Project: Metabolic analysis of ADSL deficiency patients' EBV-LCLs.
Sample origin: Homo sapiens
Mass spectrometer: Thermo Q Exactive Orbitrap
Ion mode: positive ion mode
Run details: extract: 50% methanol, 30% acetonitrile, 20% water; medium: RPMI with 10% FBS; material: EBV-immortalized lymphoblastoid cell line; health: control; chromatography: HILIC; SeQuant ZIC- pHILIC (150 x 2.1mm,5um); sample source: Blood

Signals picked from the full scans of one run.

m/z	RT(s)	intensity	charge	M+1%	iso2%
262.144	759	8.2e4	-	-	-
126.137	759	8.1e4	-	-	-
619.823	760	1.6e5	-	-	-
236.149	760	1.1e5	-	-	-
105.954	762	8.3e4	-	-	-
251.164	762	8.3e4	-	-	-
823.428	763	2.4e5	2	84	-
260.197	763	1.8e5	-	-	-
620.197	763	1.2e5	-	-	-
708.510	764	1.3e5	-	-	-
208.108	764	1.1e5	-	-	-
252.159	764	9.1e4	-	-	-
140.071	765	1.2e5	-	-	-
708.654	765	8.8e4	-	-	-
264.159	765	8.1e4	-	-	-
266.115	768	1.3e5	-	-	-
229.118	768	1.3e5	-	-	-
283.019	768	1.0e5	-	-	-
133.061	768	9.8e4	-	-	-
278.063	768	8.3e4	-	-	-
261.037	769	1.3e5	-	-	-
144.048	769	8.6e4	-	-	-
277.103	770	8.2e5	-	-	-
380.858	770	1.8e5	-	-	-
258.663	770	1.6e5	2	39	-
118.090	770	1.6e5	-	-	-
619.947	770	1.2e5	-	-	-
225.123	770	8.9e4	-	-	-
452.844	770	8.3e4	-	-	-
422.036	772	9.7e5	1	10	-
265.112	772	8.8e5	-	-	-
405.009	772	3.3e5	-	-	-
426.991	772	2.1e5	-	-	-
122.071	772	1.4e5	-	-	-
100.039	772	1.1e5	-	-	-
155.082	772	1.1e5	-	-	-
500.817	772	1.0e5	-	-	-
360.884	773	2.1e5	-	-	-
744.082	773	2.0e5	-	-	-
699.499	774	1.2e5	-	-	-
709.503	774	1.0e5	-	-	-
263.087	774	9.4e4	-	-	-
126.137	774	8.4e4	-	-	-
622.070	775	2.6e5	-	-	-
212.104	777	2.4e5	-	-	-
205.155	777	2.1e5	-	-	-
596.061	778	1.4e5	-	-	-
621.820	779	8.0e5	-	-	-
195.088	779	3.8e5	-	-	-
723.931	779	3.0e5	-	-	-
212.081	779	2.2e5	-	-	-
707.360	779	1.6e5	-	-	-
290.146	779	1.1e5	-	-	-
621.068	780	8.3e5	-	-	-
831.753	780	3.4e5	-	-	-
724.218	780	2.2e5	-	-	-
681.212	780	2.1e5	-	-	-
680.926	780	1.7e5	-	-	-
78.881	780	1.4e5	-	-	-
78.897	780	1.3e5	-	-	-
212.180	780	1.2e5	-	-	-
845.087	780	9.6e4	-	-	-
226.107	780	8.6e4	-	-	-
613.159	782	3.5e5	-	-	-
844.418	782	2.5e5	2	72	-
831.585	782	1.8e5	2	92	-
480.843	782	1.2e5	-	-	-
704.073	782	1.0e5	-	-	-
78.880	782	9.9e4	-	-	-
78.865	782	9.5e4	-	-	-
101.107	782	9.3e4	-	-	-
78.896	782	9.1e4	-	-	-
78.913	782	9.0e4	-	-	-
304.162	782	8.7e4	-	-	-
724.503	782	8.1e4	-	-	-
724.074	783	3.1e5	-	-	-
307.083	783	2.6e5	-	-	-
212.064	783	2.4e5	-	-	-
844.251	783	2.1e5	2	83	-
176.092	783	1.9e5	-	-	-
681.356	783	1.8e5	-	-	-
681.069	783	1.5e5	-	-	-
212.124	783	1.3e5	-	-	-
212.012	783	1.3e5	-	-	-
291.082	783	1.3e5	-	-	-
703.502	783	1.2e5	-	-	-
712.934	783	1.1e5	-	-	-
619.317	783	1.1e5	-	-	-
794.412	783	1.1e5	-	-	-
222.097	783	1.0e5	-	-	-
627.949	783	9.0e4	-	-	-
828.757	784	9.1e5	-	-	-
212.087	784	6.2e5	-	-	-
212.106	784	4.9e5	-	-	-
525.030	784	4.1e5	-	-	-
188.092	784	2.9e5	-	-	-
212.082	784	2.7e5	-	-	-
170.081	784	2.4e5	-	-	-
596.312	784	1.3e5	-	-	-
134.118	784	1.3e5	-	-	-
212.008	784	1.2e5	-	-	-
212.178	784	1.2e5	-	-	-
191.128	784	9.8e4	-	-	-
794.578	784	9.3e4	-	-	-
529.988	785	4.9e5	-	-	-
570.999	785	3.9e5	1	30	-
621.945	785	3.2e5	-	-	-
707.644	785	2.3e5	-	-	-
724.360	785	2.3e5	-	-	-
623.193	785	2.0e5	-	-	-
703.787	785	1.8e5	-	-	-
703.645	785	1.2e5	-	-	-
212.112	785	8.7e4	-	-	-
701.925	785	8.6e4	-	-	-
212.128	787	2.2e5	-	-	-
699.641	787	1.3e5	-	-	-
115.075	787	9.2e4	-	-	-
710.650	788	9.4e5	-	-	-
723.788	788	2.5e5	-	-	-
196.080	788	2.2e5	-	-	-
215.103	788	1.3e5	-	-	-
258.110	788	1.1e5	-	-	-
273.167	788	9.9e4	-	-	-
820.750	788	8.8e4	-	-	-
153.066	788	8.1e4	-	-	-
827.755	789	1.0e6	-	-	-
746.098	789	2.8e5	-	-	-
712.793	789	1.9e5	-	-	-
831.420	789	1.3e5	-	-	-
701.640	789	1.1e5	-	-	-
177.087	789	9.7e4	-	-	-
214.099	790	4.9e5	-	-	-
404.025	790	4.9e5	-	-	-
829.091	790	3.0e5	-	-	-
623.569	790	2.5e5	-	-	-
623.443	790	2.3e5	-	-	-
212.109	790	1.5e5	-	-	-
342.202	790	1.4e5	-	-	-
444.032	790	1.3e5	-	-	-
262.051	790	1.3e5	-	-	-
529.970	790	1.1e5	-	-	-
194.081	790	9.1e4	-	-	-
823.425	790	8.6e4	-	-	-
707.931	792	1.9e5	-	-	-
699.355	792	1.4e5	-	-	-
705.644	792	9.8e4	-	-	-
247.094	793	1.0e6	1	12	-
98.984	793	4.0e5	-	-	-
831.089	793	2.4e5	-	-	-
844.585	793	2.1e5	-	-	-
623.694	793	1.8e5	-	-	-
829.258	793	1.1e5	-	-	-
711.933	794	2.6e5	-	-	-
831.920	794	2.5e5	-	-	-
830.588	794	2.4e5	3	115	-
714.723	794	1.3e5	-	-	-
712.363	795	6.4e5	-	-	-
830.755	795	3.7e5	-	-	-
175.144	795	2.7e5	-	-	-
707.502	795	1.5e5	-	-	-
86.096	797	1.5e5	-	-	-
262.898	797	1.4e5	-	-	-
263.087	797	1.4e5	-	-	-
268.104	797	1.4e5	-	-	-
196.097	797	9.0e4	-	-	-
681.499	797	8.9e4	-	-	-
712.219	798	7.1e5	-	-	-
172.097	798	2.0e5	-	-	-
249.072	798	1.4e5	-	-	-
188.116	798	1.3e5	-	-	-
142.939	798	1.1e5	-	-	-
610.185	798	1.0e5	-	-	-
164.921	798	9.4e4	-	-	-
130.123	798	9.0e4	-	-	-
148.080	798	8.7e4	-	-	-
712.649	799	3.3e5	-	-	-
194.118	799	3.1e5	-	-	-
831.421	799	1.9e5	-	-	-
187.108	799	1.5e5	-	-	-
703.358	799	1.3e5	-	-	-
159.077	799	1.1e5	-	-	-
712.506	801	4.7e5	-	-	-
315.158	801	2.5e5	-	-	-
162.076	801	1.3e5	-	-	-
205.118	801	1.1e5	-	-	-
712.076	802	4.8e5	-	-	-
831.257	802	2.0e5	-	-	-
623.318	803	2.8e5	-	-	-
701.782	803	1.2e5	-	-	-
382.866	804	2.2e5	-	-	-
98.984	808	3.4e5	-	-	-
830.421	808	1.7e5	-	-	-
213.123	808	1.4e5	-	-	-
280.164	808	9.0e4	-	-	-
779.610	809	1.5e5	-	-	-
162.113	809	1.1e5	-	-	-
262.907	811	5.9e5	-	-	-
270.148	811	1.5e5	-	-	-
707.502	813	1.0e5	-	-	-
310.009	813	8.8e4	-	-	-
297.917	813	8.6e4	-	-	-
117.091	813	8.4e4	-	-	-
399.145	815	1.3e5	-	-	-
254.161	816	3.9e5	-	-	-
103.087	816	1.8e5	-	-	-
284.889	817	1.8e5	-	-	-
156.077	817	1.6e5	-	-	-
111.067	817	1.5e5	-	-	-
779.701	817	1.3e5	-	-	-
715.061	817	1.2e5	-	-	-
92.071	817	8.9e4	-	-	-
271.166	817	8.5e4	-	-	-
236.149	818	1.0e5	-	-	-
101.107	818	8.2e4	-	-	-
444.032	821	3.1e5	-	-	-
432.280	821	2.9e5	-	-	-
165.132	821	1.2e5	-	-	-
212.081	821	1.1e5	-	-	-
198.124	822	1.3e5	-	-	-
270.181	823	1.3e5	-	-	-
205.155	823	1.2e5	-	-	-
503.006	823	8.7e4	-	-	-
714.560	825	1.6e5	-	-	-
547.972	825	8.7e4	-	-	-
261.121	826	5.4e5	1	13	-
714.726	826	2.8e5	-	-	-
502.003	827	7.5e5	-	-	-
484.976	829	3.2e5	-	-	-
714.475	829	1.8e5	3	123	-
506.959	829	1.6e5	-	-	-
388.190	829	1.5e5	-	-	-
177.102	830	7.1e5	1	14	-
714.643	830	2.3e5	-	-	-
212.082	830	1.0e5	-	-	-
714.893	831	1.5e5	-	-	-
445.165	831	1.1e5	-	-	-
161.129	832	2.1e5	-	-	-
168.123	832	1.2e5	-	-	-
242.158	832	9.2e4	-	-	-
191.164	832	8.2e4	-	-	-
275.104	834	2.0e5	-	-	-
199.108	834	1.2e5	-	-	-
714.393	835	1.0e5	-	-	-
220.925	836	9.1e4	-	-	-
250.038	836	8.5e4	-	-	-
240.171	840	8.6e4	-	-	-
98.984	843	4.1e5	-	-	-
216.066	843	4.0e5	-	-	-
236.073	843	2.6e5	-	-	-
711.932	843	9.7e4	-	-	-
714.810	844	2.0e5	-	-	-
779.702	844	9.2e4	-	-	-
237.170	844	8.5e4	-	-	-
298.187	845	2.7e5	-	-	-
598.068	848	1.3e5	-	-	-
357.250	849	3.5e5	-	-	-
212.106	852	2.1e5	-	-	-
98.984	853	4.3e5	-	-	-
179.128	853	4.1e5	-	-	-
193.095	853	2.0e5	-	-	-
118.090	853	1.5e5	-	-	-
139.050	853	1.4e5	-	-	-
209.069	853	8.4e4	-	-	-
405.200	854	2.1e5	-	-	-
87.092	855	3.4e5	-	-	-
101.107	855	9.0e4	-	-	-
260.197	857	8.7e4	-	-	-
483.992	858	1.8e5	-	-	-
243.158	858	1.8e5	-	-	-
306.871	858	1.3e5	-	-	-
206.140	858	8.2e4	-	-	-
164.930	862	6.5e5	-	-	-
188.128	862	9.8e4	-	-	-
132.077	863	3.2e5	-	-	-
112.051	863	3.0e5	-	-	-
114.066	863	1.9e5	-	-	-
830.756	863	1.4e5	-	-	-
156.991	863	1.0e5	-	-	-
231.134	863	8.6e4	-	-	-
98.984	864	3.6e5	-	-	-
115.087	866	4.3e5	-	-	-
211.108	866	8.3e4	-	-	-
150.128	866	8.1e4	-	-	-
212.081	867	9.2e4	-	-	-
208.128	867	8.2e4	-	-	-
98.984	870	4.0e5	-	-	-
168.066	870	8.8e4	-	-	-
156.138	872	1.7e5	-	-	-
139.050	872	1.3e5	-	-	-
128.082	873	8.5e4	-	-	-
152.047	875	2.2e5	-	-	-
173.092	875	2.0e5	-	-	-
360.047	875	1.4e5	-	-	-
200.128	875	1.2e5	-	-	-
182.081	875	8.7e4	-	-	-
88.076	876	1.1e6	-	-	-
217.950	876	1.7e5	-	-	-
335.158	876	9.0e4	-	-	-
183.110	877	1.8e5	-	-	-
72.081	877	1.1e5	-	-	-
212.064	877	1.1e5	-	-	-
186.124	878	1.6e5	-	-	-
139.050	878	1.5e5	-	-	-
186.912	880	2.3e5	-	-	-
189.135	880	2.2e5	-	-	-
830.587	880	1.1e5	-	-	-
175.144	882	4.7e5	-	-	-
158.118	882	1.1e5	-	-	-
235.154	884	8.2e4	-	-	-
255.098	885	3.2e5	-	-	-
204.922	885	1.5e5	-	-	-
830.754	886	8.8e4	-	-	-
260.880	889	1.4e5	-	-	-
322.077	890	3.7e5	-	-	-
98.984	890	3.5e5	-	-	-
180.102	891	1.0e5	-	-	-
344.058	891	8.7e4	-	-	-
127.050	892	2.1e5	-	-	-
216.632	894	8.8e4	-	-	-
153.091	895	9.9e4	-	-	-
523.998	895	8.4e4	-	-	-
226.068	896	1.4e5	-	-	-
358.050	896	1.3e5	-	-	-
262.144	896	9.0e4	-	-	-
98.984	899	4.1e5	-	-	-
228.084	900	1.2e5	-	-	-
118.090	901	1.3e5	-	-	-
710.650	901	8.7e4	-	-	-
98.984	903	3.6e5	-	-	-
621.569	904	2.4e5	-	-	-
712.076	905	1.1e5	-	-	-
113.071	906	1.1e5	-	-	-
273.167	906	9.0e4	-	-	-
238.898	908	1.4e5	-	-	-
621.066	908	1.2e5	-	-	-
348.990	909	9.2e4	-	-	-
239.932	913	1.5e5	-	-	-
244.079	919	9.1e4	-	-	-
178.107	919	8.8e4	-	-	-
329.012	921	1.4e5	-	-	-
250.051	922	6.3e5	1	9	-
130.086	923	6.5e5	-	-	-
358.200	924	1.4e5	-	-	-
445.165	926	8.4e4	-	-	-
118.089	928	1.5e5	-	-	-
140.071	929	9.7e4	-	-	-
146.092	933	1.3e5	-	-	-
98.984	940	3.9e5	-	-	-
621.318	940	3.2e5	-	-	-
160.181	941	2.1e5	-	-	-
166.065	941	1.2e5	-	-	-
300.202	942	2.2e5	-	-	-
252.164	942	1.5e5	-	-	-
159.076	942	9.2e4	-	-	-
212.106	943	2.1e5	-	-	-
212.128	943	1.5e5	-	-	-
158.173	943	1.2e5	-	-	-
175.095	945	3.4e5	-	-	-
175.055	945	2.0e5	-	-	-
212.087	945	1.9e5	-	-	-
142.086	945	1.8e5	-	-	-
166.086	945	1.1e5	-	-	-
105.954	945	9.2e4	-	-	-
158.092	946	4.5e5	-	-	-
621.568	946	2.1e5	-	-	-
828.756	946	1.1e5	-	-	-
712.362	946	1.0e5	-	-	-
292.198	946	8.7e4	-	-	-
89.060	946	8.4e4	-	-	-
70.064	947	1.2e5	-	-	-
280.164	947	8.9e4	-	-	-
70.065	947	8.3e4	-	-	-
130.098	948	5.2e5	-	-	-
197.101	948	4.5e5	-	-	-
368.196	948	2.6e5	-	-	-
120.102	948	2.2e5	-	-	-
349.230	948	2.1e5	-	-	-
219.083	948	1.5e5	-	-	-
203.103	948	1.5e5	-	-	-
170.118	948	1.5e5	-	-	-
712.075	948	1.0e5	-	-	-
184.133	948	8.1e4	-	-	-
175.113	950	7.4e5	-	-	-
388.254	950	2.9e5	-	-	-
710.363	950	2.7e5	-	-	-
127.098	950	1.9e5	-	-	-
145.108	950	1.5e5	-	-	-
175.134	950	1.5e5	-	-	-
175.137	950	1.5e5	-	-	-
139.050	950	1.4e5	-	-	-
175.101	950	1.2e5	-	-	-
175.057	951	1.9e5	-	-	-
221.138	951	8.8e4	-	-	-
223.096	952	1.1e5	-	-	-
140.071	952	1.0e5	-	-	-
196.097	954	8.5e4	-	-	-
98.984	955	4.3e5	-	-	-
225.123	956	9.6e4	-	-	-
124.041	956	8.8e4	-	-	-
241.144	956	8.3e4	-	-	-
